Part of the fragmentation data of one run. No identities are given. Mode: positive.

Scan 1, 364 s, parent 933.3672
[373.237]=0.07, [374.240]=0.01, [391.248]=0.02, [451.051]=0.01, [469.062]=0.07, [470.067]=0.02, [619.242]=1.00, [620.245]=0.34, [621.244]=0.11, [621.387]=0.02, [622.243]=0.03, [623.236]=0.01, [637.252]=0.11, [638.256]=0.04, [639.254]=0.01, [669.348]=0.10, [670.352]=0.03, [671.494]=0.04, [672.497]=0.01

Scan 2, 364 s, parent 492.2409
[105.037]=0.31, [106.041]=0.02, [149.065]=0.54, [150.068]=0.05, [160.997]=0.02, [179.007]=0.03, [197.019]=0.06, [215.030]=0.11, [267.063]=0.06, [273.087]=0.02, [285.074]=0.08, [334.107]=1.00, [335.109]=0.10, [336.104]=0.03, [345.076]=0.03, [371.092]=0.12, [372.094]=0.02, [389.103]=0.08, [390.107]=0.01, [475.120]=0.29, [476.124]=0.07, [477.124]=0.02

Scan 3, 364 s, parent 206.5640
[56.970]=0.10, [77.040]=0.13, [95.052]=0.19, [105.038]=1.00, [117.007]=0.09, [150.990]=0.19, [160.997]=0.24, [168.998]=0.09, [179.009]=0.64, [197.021]=0.82

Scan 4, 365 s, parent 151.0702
[77.042]=0.19, [78.045]=0.02, [95.053]=0.29, [96.056]=0.04, [105.039]=1.00, [106.042]=0.17, [149.065]=0.18

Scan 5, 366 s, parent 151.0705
[77.042]=0.20, [78.045]=0.03, [95.053]=0.30, [96.056]=0.03, [105.039]=1.00, [106.042]=0.15, [107.043]=0.01, [149.065]=0.17

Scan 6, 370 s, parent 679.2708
[233.086]=0.03, [247.096]=0.02, [337.115]=0.46, [337.242]=0.02, [338.119]=0.10, [339.120]=0.02, [349.208]=0.01, [353.107]=0.02, [361.246]=0.02, [363.187]=0.02, [363.224]=0.01, [365.147]=1.00, [365.242]=0.02, [366.151]=0.19, [367.155]=0.04, [367.259]=0.01, [369.184]=0.01, [371.227]=0.01, [383.188]=0.02, [387.087]=0.03, [405.097]=0.02, [677.473]=0.02

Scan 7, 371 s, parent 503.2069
[99.048]=0.03, [105.037]=0.11, [106.043]=0.02, [107.091]=0.01, [125.099]=0.02, [149.065]=1.00, [150.069]=0.13, [193.090]=0.04, [197.020]=0.01, [282.093]=0.07, [285.075]=0.02, [337.134]=0.03, [345.219]=0.02, [348.125]=0.01, [355.227]=0.01, [371.192]=0.01, [373.238]=0.04, [374.238]=0.01, [445.306]=0.01, [475.117]=0.02, [485.340]=0.01, [501.347]=0.05

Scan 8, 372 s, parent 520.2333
[99.048]=0.02, [105.038]=0.11, [125.100]=0.02, [149.065]=1.00, [150.067]=0.13, [169.109]=0.02, [184.080]=0.04, [193.091]=0.06, [275.132]=0.05, [333.102]=0.03, [333.213]=0.02, [337.140]=0.05, [361.201]=0.02, [373.245]=0.05, [403.148]=0.03, [517.326]=0.09, [517.373]=0.05, [518.340]=0.04

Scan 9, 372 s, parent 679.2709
[227.133]=0.01, [233.087]=0.01, [337.115]=0.45, [337.247]=0.05, [338.118]=0.10, [339.123]=0.02, [339.260]=0.03, [361.247]=0.05, [362.247]=0.02, [363.227]=0.01, [363.264]=0.01, [365.148]=1.00, [365.242]=0.05, [366.152]=0.22, [366.237]=0.01, [367.155]=0.05, [367.227]=0.03, [373.236]=0.02, [383.191]=0.02, [387.088]=0.02, [677.447]=0.02

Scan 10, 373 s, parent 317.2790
[81.074]=0.02, [83.090]=0.01, [93.074]=0.02, [95.090]=0.04, [97.104]=0.01, [105.037]=0.32, [106.040]=0.03, [109.105]=0.02, [119.088]=0.01, [123.119]=0.01, [133.106]=0.01, [147.122]=0.01, [149.065]=1.00, [150.068]=0.10

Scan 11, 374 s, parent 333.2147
[95.055]=0.01, [105.037]=0.27, [106.042]=0.02, [121.034]=0.03, [149.065]=1.00, [150.069]=0.11, [151.071]=0.01, [165.064]=0.01, [197.020]=0.04, [215.030]=0.05, [233.044]=0.01, [247.094]=0.02, [273.150]=0.01, [285.071]=0.01

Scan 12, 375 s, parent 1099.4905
[597.331]=0.01, [783.442]=0.03, [919.416]=0.02, [979.431]=0.05, [980.430]=0.02, [981.452]=0.02, [1039.464]=0.17, [1040.468]=0.09, [1041.481]=0.02, [1099.486]=1.00

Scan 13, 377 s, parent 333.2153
[95.088]=0.02, [105.037]=0.35, [106.041]=0.04, [109.105]=0.03, [121.033]=0.04, [149.065]=1.00, [149.100]=0.02, [150.068]=0.11, [165.059]=0.02, [179.006]=0.03, [197.023]=0.04, [213.097]=0.02, [215.030]=0.07, [229.082]=0.03, [231.098]=0.03, [233.077]=0.02, [247.095]=0.07, [261.114]=0.02, [267.063]=0.03, [333.214]=0.03

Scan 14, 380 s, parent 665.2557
[335.230]=0.02, [337.116]=0.65, [337.245]=0.01, [338.120]=0.13, [339.124]=0.01, [351.055]=0.02, [351.131]=1.00, [352.136]=0.22, [353.141]=0.03, [353.208]=0.01, [369.208]=0.02, [371.222]=0.02, [373.239]=0.02

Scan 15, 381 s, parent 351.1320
[105.038]=0.08, [161.140]=0.04, [197.018]=0.04, [233.083]=0.04, [351.132]=1.00

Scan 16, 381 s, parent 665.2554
[335.229]=0.02, [337.116]=0.74, [337.246]=0.02, [338.119]=0.11, [339.119]=0.01, [351.132]=1.00, [352.136]=0.23, [353.137]=0.03, [367.192]=0.01, [369.206]=0.02, [371.224]=0.04, [389.229]=0.01, [663.433]=0.01

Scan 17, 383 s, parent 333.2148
[105.038]=0.27, [149.065]=1.00, [150.069]=0.13, [179.012]=0.03, [215.030]=0.04, [331.199]=0.05, [333.214]=0.07

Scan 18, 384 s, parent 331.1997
[105.038]=0.29, [106.041]=0.04, [119.055]=0.11, [149.065]=1.00, [150.069]=0.09, [163.081]=0.13, [164.081]=0.02, [215.027]=0.03, [329.209]=0.02, [331.199]=0.04

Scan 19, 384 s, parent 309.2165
[105.037]=0.08, [109.067]=0.05, [123.049]=0.07, [165.097]=0.15, [179.113]=0.07, [193.129]=1.00, [194.129]=0.14, [195.134]=0.04

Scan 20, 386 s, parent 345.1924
[105.037]=0.90, [106.042]=0.10, [119.052]=0.11, [149.065]=0.18, [163.039]=0.05, [163.081]=0.92, [164.085]=0.21, [215.028]=0.08, [215.056]=0.07, [233.063]=0.17, [289.127]=0.46, [345.191]=1.00

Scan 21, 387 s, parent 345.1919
[91.059]=0.05, [105.038]=1.00, [106.041]=0.14, [119.052]=0.11, [149.065]=0.11, [163.082]=1.00, [164.084]=0.08, [233.059]=0.08, [289.125]=0.32, [290.135]=0.06, [345.191]=0.68

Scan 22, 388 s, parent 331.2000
[105.038]=0.28, [119.054]=0.11, [149.065]=1.00, [150.069]=0.08, [163.082]=0.11, [215.031]=0.03, [311.199]=0.02, [331.202]=0.07

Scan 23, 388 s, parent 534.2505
[105.039]=0.11, [149.013]=0.02, [149.065]=1.00, [150.067]=0.08, [193.095]=0.10, [194.095]=0.02, [343.226]=0.03, [351.154]=0.04, [531.383]=0.19, [532.344]=0.03, [532.386]=0.06

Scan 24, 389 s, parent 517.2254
[105.038]=0.09, [113.064]=0.07, [149.065]=1.00, [150.068]=0.07, [193.095]=0.04, [227.136]=0.03, [233.085]=0.05, [351.154]=0.03, [514.338]=0.02, [515.313]=0.08, [515.385]=0.08

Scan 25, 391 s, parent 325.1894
[98.988]=0.14, [109.009]=0.12, [110.987]=0.06, [137.005]=1.00, [138.987]=0.15, [155.016]=0.15, [156.996]=0.23, [179.007]=0.04, [197.020]=0.08, [213.059]=0.04, [215.027]=0.05, [323.197]=0.06

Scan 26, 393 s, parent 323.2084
[98.986]=0.05, [109.009]=0.10, [137.004]=1.00, [138.983]=0.08, [155.017]=0.13, [156.996]=0.10, [211.076]=0.07, [215.028]=0.08

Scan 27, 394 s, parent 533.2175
[105.038]=0.71, [106.041]=0.06, [149.066]=0.04, [163.081]=0.57, [164.085]=0.06, [179.009]=0.04, [197.019]=0.07, [215.031]=0.10, [341.080]=0.03, [359.095]=0.04, [362.140]=0.92, [363.143]=0.09, [381.114]=0.03, [399.122]=0.08, [400.131]=0.03, [503.154]=1.00, [504.158]=0.28, [505.159]=0.07, [507.147]=0.02, [521.164]=0.11, [522.165]=0.04, [531.380]=0.06

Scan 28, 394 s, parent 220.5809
[77.044]=0.08, [95.053]=0.09, [105.037]=0.80, [106.041]=0.06, [150.990]=0.25, [160.994]=0.15, [169.002]=0.09, [179.010]=0.31, [197.019]=0.55, [215.030]=1.00, [216.031]=0.06, [217.037]=0.05

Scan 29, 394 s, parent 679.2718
[335.227]=0.02, [337.116]=1.00, [337.245]=0.02, [338.119]=0.21, [339.119]=0.02, [365.148]=0.64, [366.152]=0.14, [367.156]=0.02

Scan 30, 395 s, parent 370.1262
[105.039]=1.00, [106.045]=0.06, [109.108]=0.07, [153.999]=0.05, [156.998]=0.08, [163.083]=0.43, [164.085]=0.06, [169.001]=0.06, [197.025]=0.05, [209.035]=0.24, [212.990]=0.08, [229.008]=0.05, [231.008]=0.05, [253.023]=0.19, [368.165]=0.06

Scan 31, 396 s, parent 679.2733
[335.232]=0.03, [337.116]=1.00, [338.121]=0.19, [339.124]=0.02, [365.149]=0.64, [366.152]=0.13, [367.156]=0.02

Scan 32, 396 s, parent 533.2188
[105.038]=0.80, [106.041]=0.05, [135.116]=0.03, [163.082]=0.79, [164.086]=0.12, [179.003]=0.05, [197.022]=0.14, [215.032]=0.13, [313.104]=0.05, [341.081]=0.04, [359.090]=0.05, [362.139]=0.91, [363.143]=0.12, [399.127]=0.12, [503.039]=0.04, [503.155]=1.00, [504.156]=0.37, [505.156]=0.05, [521.164]=0.11, [522.160]=0.05, [530.329]=0.05, [531.380]=0.34

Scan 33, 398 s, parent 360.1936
[95.053]=0.02, [105.038]=0.84, [106.040]=0.04, [163.082]=1.00, [164.085]=0.08, [179.010]=0.02, [197.018]=0.04, [215.029]=0.12, [358.280]=0.02

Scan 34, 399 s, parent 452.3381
[89.063]=0.37, [101.101]=0.19, [105.039]=0.21, [107.073]=0.10, [111.049]=0.09, [123.084]=0.08, [127.079]=0.10, [139.079]=0.08, [145.127]=0.30, [149.067]=0.17, [155.076]=1.00, [157.092]=0.20, [163.033]=0.12, [163.083]=0.08, [163.142]=0.45, [173.087]=0.20, [217.116]=0.16, [261.139]=0.10, [295.083]=0.26, [311.056]=0.09, [317.206]=0.29, [449.271]=0.14

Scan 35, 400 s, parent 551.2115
[105.038]=0.08, [149.066]=1.00, [150.069]=0.10, [151.073]=0.01, [163.082]=0.01, [193.094]=0.05, [548.382]=0.02

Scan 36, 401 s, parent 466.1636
[105.038]=0.56, [145.020]=0.10, [149.066]=0.29, [163.034]=0.24, [163.082]=0.18, [181.045]=0.14, [197.019]=0.14, [215.032]=0.18, [267.068]=0.09, [285.076]=0.13, [295.083]=1.00, [296.086]=0.05, [311.059]=0.34, [362.138]=0.06, [427.121]=0.12

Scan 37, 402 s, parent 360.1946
[77.042]=0.01, [95.053]=0.01, [105.038]=0.85, [106.042]=0.07, [160.997]=0.01, [163.082]=1.00, [164.086]=0.09, [179.009]=0.04, [197.020]=0.06, [215.031]=0.11

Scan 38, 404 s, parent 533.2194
[105.038]=0.89, [106.041]=0.07, [163.082]=1.00, [164.086]=0.12, [179.009]=0.05, [197.021]=0.10, [209.074]=0.04, [215.031]=0.15, [240.101]=0.05, [301.121]=0.35, [313.107]=0.05, [359.095]=0.04, [362.141]=0.98, [363.144]=0.13, [381.115]=0.17, [399.126]=0.61, [400.131]=0.14, [503.156]=0.98, [504.159]=0.31, [505.161]=0.05, [521.167]=0.35, [522.170]=0.10

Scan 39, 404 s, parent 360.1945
[95.053]=0.02, [105.038]=0.89, [106.041]=0.06, [160.998]=0.02, [163.082]=1.00, [164.085]=0.08, [179.009]=0.05, [197.020]=0.09, [215.031]=0.15

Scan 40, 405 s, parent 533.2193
[105.038]=0.91, [106.042]=0.07, [149.066]=0.05, [163.082]=1.00, [164.086]=0.11, [179.009]=0.06, [197.021]=0.11, [215.031]=0.16, [240.100]=0.05, [295.097]=0.04, [301.121]=0.35, [319.061]=0.05, [362.141]=0.91, [363.144]=0.10, [381.116]=0.16, [399.126]=0.62, [400.130]=0.15, [503.156]=0.98, [504.160]=0.28, [505.161]=0.06, [521.167]=0.30, [522.170]=0.09

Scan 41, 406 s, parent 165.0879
[77.042]=0.16, [78.046]=0.01, [95.053]=0.29, [96.057]=0.04, [105.040]=1.00, [106.043]=0.12, [163.083]=0.01

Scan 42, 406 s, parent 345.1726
[95.053]=0.01, [105.038]=0.96, [106.042]=0.08, [163.082]=1.00, [164.086]=0.13, [165.088]=0.01

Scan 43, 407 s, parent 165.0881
[77.042]=0.16, [78.046]=0.01, [95.054]=0.29, [96.057]=0.02, [105.040]=1.00, [106.043]=0.13, [163.082]=0.02

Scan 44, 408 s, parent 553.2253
[89.065]=0.01, [105.039]=0.10, [106.047]=0.02, [135.121]=0.01, [149.066]=0.34, [150.071]=0.05, [163.082]=0.06, [193.096]=0.02, [210.133]=0.02, [301.119]=0.01, [333.108]=0.22, [334.109]=0.04, [399.127]=0.01, [431.130]=0.01, [431.185]=0.13, [432.190]=0.04, [503.154]=0.02, [553.223]=1.00

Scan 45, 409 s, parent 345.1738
[95.054]=0.02, [105.038]=0.96, [106.042]=0.08, [163.082]=1.00, [164.086]=0.12, [165.088]=0.01

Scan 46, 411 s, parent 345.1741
[95.054]=0.02, [105.038]=0.98, [106.042]=0.08, [163.082]=1.00, [164.086]=0.12, [165.089]=0.01

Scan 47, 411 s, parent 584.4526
[85.107]=0.02, [89.064]=0.06, [121.070]=0.05, [124.086]=0.04, [133.092]=0.08, [144.082]=0.02, [147.084]=0.02, [153.079]=0.02, [163.083]=0.04, [177.120]=0.03, [242.238]=0.02, [242.294]=1.00, [243.299]=0.17, [247.217]=0.05, [291.244]=0.03, [362.138]=0.02, [451.247]=0.04, [495.274]=0.02, [581.024]=0.07, [581.363]=0.10, [581.700]=0.05, [582.025]=0.02

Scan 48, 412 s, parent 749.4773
[89.065]=0.04, [124.086]=0.02, [133.093]=0.10, [144.083]=0.02, [147.084]=0.02, [155.107]=0.03, [166.099]=0.03, [177.119]=0.06, [221.149]=0.02, [247.214]=0.06, [248.218]=0.02, [291.245]=0.06, [407.224]=0.02, [409.183]=0.02, [451.244]=0.03, [495.278]=0.02, [707.321]=0.03, [746.464]=0.07, [746.970]=0.05, [747.488]=0.05, [747.971]=0.02, [749.473]=1.00

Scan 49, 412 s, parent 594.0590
[89.064]=0.49, [102.072]=0.18, [121.070]=0.35, [124.086]=0.27, [133.092]=1.00, [144.083]=0.43, [146.103]=0.16, [147.088]=0.22, [163.084]=0.18, [165.096]=0.16, [166.098]=0.23, [177.121]=0.66, [247.215]=0.67, [277.108]=0.16, [291.244]=0.41, [292.249]=0.17, [407.222]=0.40, [451.248]=0.34, [452.252]=0.15, [495.276]=0.44, [539.298]=0.23, [591.434]=0.15

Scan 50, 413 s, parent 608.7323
[89.064]=0.13, [102.073]=0.05, [121.071]=0.12, [124.087]=0.08, [133.092]=0.30, [144.083]=0.17, [146.099]=0.06, [163.086]=0.05, [165.096]=0.08, [166.096]=0.10, [177.120]=0.19, [188.111]=0.06, [247.216]=0.17, [267.168]=0.08, [291.244]=0.10, [363.193]=0.05, [365.150]=0.09, [407.220]=0.16, [451.245]=0.14, [495.276]=0.05, [605.445]=1.00, [606.448]=0.49

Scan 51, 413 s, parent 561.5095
[89.064]=0.12, [95.089]=0.06, [102.073]=0.06, [109.106]=0.06, [121.070]=0.15, [124.086]=0.06, [133.092]=0.21, [177.119]=0.10, [247.217]=0.12, [291.244]=0.07, [293.258]=0.07, [307.275]=0.10, [321.291]=0.06, [407.218]=0.07, [419.405]=0.09, [433.419]=0.07, [449.378]=0.07, [451.247]=0.10, [463.393]=0.06, [495.274]=0.06, [543.498]=0.14, [561.509]=1.00

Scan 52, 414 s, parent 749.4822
[89.064]=0.04, [121.070]=0.03, [124.087]=0.02, [133.092]=0.12, [144.083]=0.04, [146.100]=0.02, [147.087]=0.02, [155.105]=0.02, [166.098]=0.03, [177.119]=0.07, [188.110]=0.02, [221.148]=0.02, [247.216]=0.08, [291.243]=0.06, [407.219]=0.02, [451.246]=0.03, [707.317]=0.02, [746.463]=0.08, [746.970]=0.07, [747.472]=0.05, [747.973]=0.02, [749.474]=1.00

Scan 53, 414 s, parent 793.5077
[89.064]=0.04, [121.070]=0.02, [124.086]=0.02, [133.091]=0.11, [144.084]=0.03, [155.106]=0.01, [165.098]=0.02, [166.096]=0.03, [177.120]=0.07, [188.112]=0.02, [210.127]=0.02, [221.147]=0.02, [247.216]=0.07, [291.244]=0.05, [292.248]=0.02, [407.216]=0.02, [451.249]=0.03, [495.269]=0.02, [790.491]=0.08, [791.006]=0.08, [791.508]=0.05, [793.501]=1.00

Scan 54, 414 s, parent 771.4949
[89.064]=0.04, [121.070]=0.02, [124.085]=0.02, [133.092]=0.10, [144.083]=0.04, [147.087]=0.02, [165.100]=0.01, [166.098]=0.03, [177.120]=0.05, [188.111]=0.02, [221.145]=0.02, [247.216]=0.06, [291.242]=0.06, [292.248]=0.01, [407.221]=0.02, [427.121]=0.02, [451.247]=0.03, [495.275]=0.02, [768.477]=0.07, [768.982]=0.08, [769.488]=0.05, [771.488]=1.00

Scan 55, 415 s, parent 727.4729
[89.064]=0.04, [102.072]=0.01, [121.072]=0.02, [124.086]=0.02, [133.092]=0.10, [144.083]=0.03, [155.107]=0.01, [165.098]=0.02, [166.099]=0.03, [177.121]=0.05, [247.217]=0.06, [248.221]=0.01, [291.244]=0.05, [365.154]=0.01, [407.222]=0.02, [451.248]=0.02, [495.278]=0.02, [724.455]=0.07, [724.956]=0.06, [725.463]=0.03, [725.960]=0.02, [727.464]=1.00

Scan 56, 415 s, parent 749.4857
[89.064]=0.03, [102.073]=0.01, [121.071]=0.02, [124.087]=0.02, [133.092]=0.07, [144.085]=0.03, [147.088]=0.01, [165.099]=0.02, [166.098]=0.03, [177.120]=0.05, [188.111]=0.01, [221.148]=0.02, [247.217]=0.05, [291.245]=0.05, [407.220]=0.02, [451.250]=0.03, [495.276]=0.01, [707.322]=0.01, [746.467]=0.06, [746.976]=0.06, [747.484]=0.03, [749.478]=1.00

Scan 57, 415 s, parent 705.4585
[89.064]=0.01, [133.092]=0.03, [144.084]=0.01, [163.084]=0.03, [177.120]=0.02, [243.111]=0.01, [247.217]=0.02, [291.245]=0.02, [365.152]=1.00, [366.155]=0.19, [367.158]=0.02, [702.441]=0.03, [702.943]=0.02, [703.448]=0.01, [705.450]=0.37

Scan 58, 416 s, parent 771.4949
[89.064]=0.04, [121.071]=0.02, [133.092]=0.11, [144.083]=0.04, [146.101]=0.01, [147.088]=0.02, [165.098]=0.02, [166.099]=0.03, [177.121]=0.05, [188.113]=0.02, [210.128]=0.01, [221.150]=0.02, [247.217]=0.06, [291.246]=0.04, [292.250]=0.01, [407.219]=0.02, [451.248]=0.03, [495.276]=0.02, [768.482]=0.06, [768.987]=0.07, [769.500]=0.04, [771.492]=1.00

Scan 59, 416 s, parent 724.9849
[89.064]=0.33, [121.071]=0.22, [124.086]=0.16, [133.092]=1.00, [144.085]=0.26, [146.100]=0.10, [147.088]=0.17, [165.099]=0.14, [166.099]=0.25, [177.121]=0.53, [188.112]=0.15, [210.128]=0.12, [221.150]=0.15, [247.217]=0.62, [291.244]=0.54, [292.249]=0.12, [365.153]=0.30, [366.157]=0.10, [407.221]=0.21, [423.219]=0.12, [451.249]=0.25, [495.276]=0.16

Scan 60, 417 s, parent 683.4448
[89.064]=0.03, [121.071]=0.02, [133.093]=0.08, [144.085]=0.02, [165.099]=0.02, [166.099]=0.02, [177.122]=0.04, [188.112]=0.01, [247.218]=0.05, [291.246]=0.03, [337.120]=0.02, [338.125]=0.01, [341.283]=0.01, [365.153]=0.03, [366.157]=0.04, [407.222]=0.02, [451.251]=0.02, [495.281]=0.01, [680.430]=0.07, [680.932]=0.06, [681.432]=0.03, [683.439]=1.00

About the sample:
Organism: Homo sapiens
MS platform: maXis
Preparation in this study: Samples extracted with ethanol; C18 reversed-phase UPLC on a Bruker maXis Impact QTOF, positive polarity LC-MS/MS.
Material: skin swab
Clinical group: healthy late preterm infant
Method: C18 RP-UPLC maXis Impact positive mode
